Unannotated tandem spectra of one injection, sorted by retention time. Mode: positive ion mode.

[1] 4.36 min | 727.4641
72.0291 <1170>
86.0482 <637>
157.0996 <1003>
171.0812 <438>
185.0987 <1142>
245.1645 <811>
285.1635 <414>
295.1479 <2162>
296.1512 <369>
311.2169 <341>
313.1598 <5117>
314.1637 <832>
366.2265 <541>
384.2388 <1291>
394.2234 <6269>
395.2265 <1537>
412.2352 <9999>
413.2386 <2335>
414.2405 <375>
483.2764 <7592>
484.2795 <2036>
596.3646 <590>

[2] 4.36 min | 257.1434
68.9911 <494>
79.0035 <539>
95.0157 <559>
96.9935 <1483>
98.9306 <590>
103.0092 <944>
105.0262 <9491>
106.0284 <590>
109.0335 <796>
123.0152 <911>
124.0234 <4323>
125.0329 <397>
137.0333 <4375>
138.0399 <587>
151.0556 <446>
153.0683 <9999>
154.0693 <867>
173.0759 <592>
187.0569 <528>
228.0755 <492>
228.1016 <1684>
257.1445 <6113>

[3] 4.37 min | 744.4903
72.0292 <812>
157.0996 <842>
185.0991 <883>
245.1635 <724>
295.1470 <1307>
313.1602 <3464>
314.1625 <598>
316.2076 <487>
366.2265 <545>
384.2379 <917>
394.2250 <5073>
395.2262 <1003>
412.2354 <9999>
413.2392 <2282>
483.2760 <9823>
484.2799 <3015>
485.2828 <559>
523.2698 <453>
590.3516 <428>
596.3659 <1759>
597.3718 <568>
636.3592 <3203>

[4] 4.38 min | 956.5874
86.0480 <271>
195.0576 <289>
320.1462 <780>
338.1933 <467>
339.1940 <272>
377.1700 <348>
409.2333 <254>
410.2538 <377>
437.2696 <269>
465.2672 <272>
520.3074 <269>
521.3080 <263>
522.3182 <395>
523.3517 <440>
619.3865 <272>
646.3846 <859>
843.4989 <282>
952.5588 <1121>
953.5636 <1121>
954.5255 <478>
954.5698 <444>
956.5890 <9999>

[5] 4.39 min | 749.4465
86.0484 <93>
235.1197 <150>
338.1901 <78>
412.2372 <91>
413.2381 <88>
414.2416 <89>
416.2052 <79>
437.2702 <92>
484.2831 <120>
485.2811 <89>
523.2710 <307>
590.3501 <220>
592.3306 <115>
618.3514 <128>
636.3582 <1828>
637.3620 <525>
638.3687 <100>
705.4203 <202>
731.4385 <100>
746.4729 <159>
747.4658 <119>
749.4473 <9999>

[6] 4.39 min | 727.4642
72.0294 <1651>
86.0488 <716>
157.0997 <1189>
185.0994 <1153>
245.1644 <1163>
295.1487 <2478>
296.1510 <530>
313.1599 <5380>
314.1638 <920>
316.2079 <518>
366.2276 <661>
384.2387 <1296>
394.2245 <7294>
395.2271 <1714>
396.2379 <514>
412.2353 <9999>
413.2396 <2754>
414.2392 <566>
416.2110 <796>
483.2766 <9106>
484.2801 <2666>
596.3675 <917>

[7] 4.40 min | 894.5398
86.0487 <110>
309.1650 <73>
320.1430 <236>
321.1482 <87>
327.2123 <254>
328.2183 <143>
354.2250 <160>
398.2290 <72>
440.3019 <233>
441.3097 <219>
442.3071 <75>
465.2643 <125>
467.3173 <177>
554.3959 <75>
564.3376 <91>
575.3373 <82>
747.4662 <526>
748.4717 <222>
891.5158 <68>
892.4402 <75>
892.5157 <144>
894.5406 <9999>

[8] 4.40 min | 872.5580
86.0487 <1106>
155.0473 <548>
186.1199 <195>
199.1532 <234>
214.1187 <733>
227.1516 <358>
299.2168 <283>
319.1609 <485>
320.1455 <4509>
321.1495 <764>
327.2131 <9999>
328.2165 <1778>
329.2187 <237>
412.3088 <282>
433.2362 <778>
434.2400 <226>
440.3047 <8681>
441.3079 <2108>
442.3095 <361>
553.3946 <2531>
554.3975 <775>
869.4794 <174>

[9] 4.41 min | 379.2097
80.9850 <1750>
131.0113 <1952>
153.0683 <2323>
195.0627 <1282>
208.1197 <1726>
209.1039 <2225>
212.0821 <1242>
218.1018 <1282>
221.1425 <1959>
266.1195 <3330>
284.1084 <1234>
292.1834 <2500>
293.1836 <2724>
294.1731 <1420>
297.0868 <1266>
302.1719 <1645>
303.1758 <1806>
362.1310 <1306>
376.2493 <4460>
377.1588 <2258>
377.2518 <9999>
379.2073 <6459>

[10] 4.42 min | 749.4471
95.9981 <75>
398.2285 <137>
413.2385 <90>
416.2117 <76>
484.2809 <76>
487.2505 <83>
523.2711 <260>
590.3538 <182>
591.3541 <81>
592.3292 <95>
636.3595 <1711>
637.3633 <507>
638.3638 <152>
640.3317 <95>
705.4199 <151>
706.4242 <115>
731.4339 <152>
746.3890 <76>
746.4677 <150>
747.3978 <82>
747.4396 <97>
749.4471 <9999>

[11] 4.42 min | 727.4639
72.0290 <910>
86.0490 <814>
136.0391 <544>
157.0992 <1363>
185.0990 <1308>
245.1643 <1111>
295.1480 <2292>
311.2165 <568>
313.1602 <5053>
314.1631 <823>
366.2252 <670>
384.2378 <1518>
388.2143 <745>
394.2241 <7343>
395.2286 <2167>
412.2357 <9999>
413.2391 <2527>
416.2090 <917>
483.2759 <7431>
484.2807 <2275>
487.2511 <604>
596.3656 <608>

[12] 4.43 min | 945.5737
309.1651 <120>
310.1668 <65>
320.1485 <74>
327.2143 <113>
377.1709 <107>
440.3055 <195>
491.2780 <118>
492.2823 <133>
509.2909 <70>
510.2944 <122>
553.3973 <63>
590.3543 <92>
591.3572 <222>
592.3591 <99>
609.3696 <78>
680.4059 <207>
681.4153 <114>
832.4886 <218>
833.4831 <91>
943.4788 <80>
943.5460 <85>
945.5739 <9999>

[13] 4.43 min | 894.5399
86.0483 <246>
183.1193 <215>
211.1173 <202>
216.0779 <216>
311.1429 <202>
320.1476 <457>
321.1494 <240>
327.2129 <255>
354.2278 <249>
440.3064 <209>
441.3050 <243>
465.2698 <348>
467.3181 <254>
521.2578 <229>
554.3989 <202>
564.3340 <211>
635.3771 <258>
747.4647 <521>
748.4687 <305>
891.4613 <202>
892.5242 <509>
894.5414 <9999>

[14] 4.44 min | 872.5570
86.0486 <1132>
155.0479 <619>
214.1181 <410>
227.1519 <379>
319.1629 <669>
320.1459 <5239>
321.1478 <893>
325.1961 <555>
327.2133 <9999>
328.2162 <1792>
329.2194 <441>
433.2388 <876>
438.2907 <669>
440.3051 <8676>
441.3067 <1827>
442.3099 <335>
553.3936 <2464>
554.3960 <769>
869.3716 <335>
869.4796 <547>
870.4876 <433>
870.5236 <422>

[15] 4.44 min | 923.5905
196.0696 <1284>
201.0967 <711>
272.1408 <1003>
281.1664 <1330>
309.1644 <6381>
310.1665 <1233>
380.2442 <914>
408.2409 <6684>
409.2445 <1517>
491.2813 <9120>
492.2863 <2461>
509.2923 <5703>
510.2979 <1749>
590.3549 <9999>
591.3563 <2861>
592.3591 <876>
608.3660 <3964>
609.3674 <1606>
679.4059 <8417>
680.4081 <3054>
792.4924 <1577>
921.5529 <1509>

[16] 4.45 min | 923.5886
196.0684 <1041>
272.1394 <971>
281.1677 <1612>
309.1649 <5961>
310.1679 <1111>
380.2422 <922>
385.2326 <597>
408.2403 <5371>
409.2425 <1055>
465.2646 <608>
491.2811 <7392>
492.2833 <1911>
509.2943 <4953>
510.2951 <1266>
590.3543 <9999>
591.3577 <3171>
608.3652 <3589>
609.3686 <1114>
679.4044 <7148>
680.4089 <2221>
792.4946 <1059>
921.5475 <709>

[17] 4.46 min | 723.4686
86.0484 <3706>
87.0520 <230>
173.0607 <4272>
174.0639 <370>
211.1203 <156>
286.1577 <857>
295.1491 <126>
297.2005 <1494>
298.2045 <244>
313.1597 <192>
325.1977 <9999>
326.1998 <1855>
327.2026 <274>
394.2222 <296>
410.2920 <426>
412.2376 <572>
438.2889 <7343>
439.2929 <1825>
440.2953 <244>
483.2762 <294>
551.3781 <778>
552.3813 <305>

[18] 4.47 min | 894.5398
86.0480 <61>
320.1443 <171>
327.2121 <193>
328.2139 <133>
329.2203 <67>
352.2473 <142>
412.2355 <183>
440.3061 <180>
441.3096 <197>
465.2651 <62>
465.3350 <84>
483.2764 <390>
484.2719 <114>
553.4001 <64>
554.4008 <64>
596.3668 <200>
747.4676 <576>
748.4692 <232>
891.4560 <71>
891.5296 <70>
892.5260 <187>
894.5399 <9999>

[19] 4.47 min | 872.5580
86.0488 <1169>
155.0468 <553>
214.1177 <436>
227.1503 <299>
299.2153 <257>
319.1616 <907>
320.1454 <3769>
321.1488 <778>
325.1970 <162>
327.2130 <9999>
328.2163 <1683>
329.2203 <204>
412.3086 <232>
433.2363 <670>
434.2401 <184>
438.2881 <189>
440.3046 <8715>
441.3081 <2450>
442.3126 <363>
553.3936 <2780>
554.3964 <752>
555.3981 <201>

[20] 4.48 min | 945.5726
86.0486 <71>
309.1657 <98>
310.1683 <77>
393.2372 <143>
408.2407 <119>
409.2419 <90>
440.3040 <79>
491.2816 <123>
492.2868 <157>
509.2928 <77>
510.2984 <89>
590.3524 <153>
591.3554 <237>
592.3599 <74>
609.3613 <68>
679.4057 <72>
680.4059 <169>
681.4098 <134>
832.4849 <277>
833.4871 <154>
943.5545 <73>
945.5725 <9999>

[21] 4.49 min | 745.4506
86.0480 <131>
95.9983 <179>
195.0579 <128>
229.1313 <72>
313.1623 <113>
394.2222 <221>
395.2280 <80>
412.2373 <388>
413.2401 <90>
483.2746 <261>
484.2786 <68>
534.3185 <122>
545.3625 <144>
546.3662 <70>
596.3629 <81>
636.3632 <173>
688.4263 <245>
689.4366 <71>
742.3985 <98>
743.3646 <99>
743.4057 <99>
745.4512 <9999>

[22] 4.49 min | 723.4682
86.0481 <4643>
173.0611 <3774>
174.0640 <407>
195.0579 <340>
199.1506 <360>
249.1360 <407>
286.1582 <729>
295.1492 <359>
297.1989 <1455>
298.2037 <319>
313.1596 <402>
325.1971 <9999>
326.2003 <1816>
394.2236 <1132>
410.2896 <388>
412.2344 <1058>
438.2885 <6796>
439.2917 <1891>
483.2755 <1221>
551.3777 <966>
552.3854 <402>
721.3489 <351>

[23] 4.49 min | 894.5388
239.1522 <140>
320.1442 <184>
321.1492 <91>
327.2133 <236>
328.2172 <126>
329.2201 <69>
352.2470 <145>
394.2266 <52>
440.3047 <144>
441.3094 <182>
442.3098 <78>
465.3385 <181>
483.2764 <139>
554.3995 <70>
578.4254 <58>
596.3636 <56>
747.4679 <620>
748.4688 <227>
749.4617 <52>
892.5236 <150>
894.5393 <9999>

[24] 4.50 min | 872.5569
86.0486 <1165>
155.0474 <549>
214.1178 <710>
227.1519 <337>
299.2184 <251>
319.1596 <155>
320.1449 <4545>
321.1488 <791>
325.1963 <175>
327.2130 <9999>
328.2162 <1763>
329.2198 <224>
412.3088 <283>
433.2359 <793>
434.2384 <153>
438.2932 <157>
440.3040 <8930>
441.3073 <2014>
442.3107 <319>
553.3936 <1865>
554.3967 <632>
555.4042 <175>

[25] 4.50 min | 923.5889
196.0681 <1110>
201.0954 <927>
281.1680 <1565>
295.1842 <843>
309.1656 <5707>
310.1669 <1188>
408.2403 <5219>
409.2443 <1272>
491.2812 <8793>
492.2842 <2583>
509.2925 <5263>
510.2964 <1233>
576.3755 <1201>
590.3542 <9999>
591.3564 <3298>
592.3603 <840>
608.3664 <3423>
609.3709 <1411>
665.4232 <1162>
679.4053 <7211>
680.4075 <2348>
792.4946 <1178>

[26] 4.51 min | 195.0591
68.9919 <130>
83.0116 <520>
108.9967 <345>
110.0284 <2131>
123.0023 <1174>
138.0289 <9999>
139.0321 <508>
195.0594 <2697>

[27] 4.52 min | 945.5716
86.0482 <92>
211.1184 <82>
309.1672 <95>
310.1700 <81>
320.1405 <129>
409.2425 <109>
439.2444 <85>
491.2857 <85>
492.2842 <124>
495.3473 <103>
510.2946 <104>
517.3364 <148>
591.3576 <83>
592.3544 <82>
609.3684 <84>
630.4226 <146>
631.4246 <88>
680.4116 <108>
832.4824 <303>
833.4792 <116>
943.5288 <95>
945.5726 <9999>

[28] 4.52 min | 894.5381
86.0492 <164>
239.1521 <128>
311.2135 <107>
320.1449 <327>
325.1990 <109>
327.2116 <240>
328.2160 <152>
337.2183 <134>
352.2477 <342>
440.3029 <163>
441.3080 <245>
465.3376 <487>
576.3580 <151>
578.4254 <183>
583.3111 <104>
584.3446 <142>
747.4644 <655>
748.4670 <240>
891.4392 <110>
891.5317 <114>
892.5260 <657>
894.5397 <9999>

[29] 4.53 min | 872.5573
86.0483 <1459>
155.0473 <675>
214.1181 <754>
227.1496 <550>
320.1444 <4504>
321.1469 <901>
325.1965 <720>
327.2133 <9999>
328.2176 <1959>
433.2369 <795>
438.2870 <899>
440.3047 <7187>
441.3086 <1647>
442.3119 <336>
553.3929 <1927>
554.3963 <508>
555.3186 <391>
557.3268 <317>
559.3112 <287>
869.4534 <353>
869.5160 <329>
870.5053 <395>

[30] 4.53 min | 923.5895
281.1659 <1938>
295.1844 <2614>
309.1644 <5732>
394.2610 <3899>
408.2406 <5478>
409.2451 <1819>
477.3021 <4316>
491.2830 <9999>
492.2807 <2629>
495.3134 <2990>
509.2933 <5620>
576.3750 <5976>
590.3539 <9442>
591.3539 <2541>
594.3876 <2510>
608.3658 <3916>
609.3658 <2264>
665.4258 <7387>
666.4285 <1813>
679.4055 <8061>
680.4130 <2776>
778.5171 <1743>

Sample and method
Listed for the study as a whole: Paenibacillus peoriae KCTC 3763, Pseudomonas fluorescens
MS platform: impact HD
Run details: time: day 7; extract: 50% methanol in water; material: ground coffee culture extract
Title: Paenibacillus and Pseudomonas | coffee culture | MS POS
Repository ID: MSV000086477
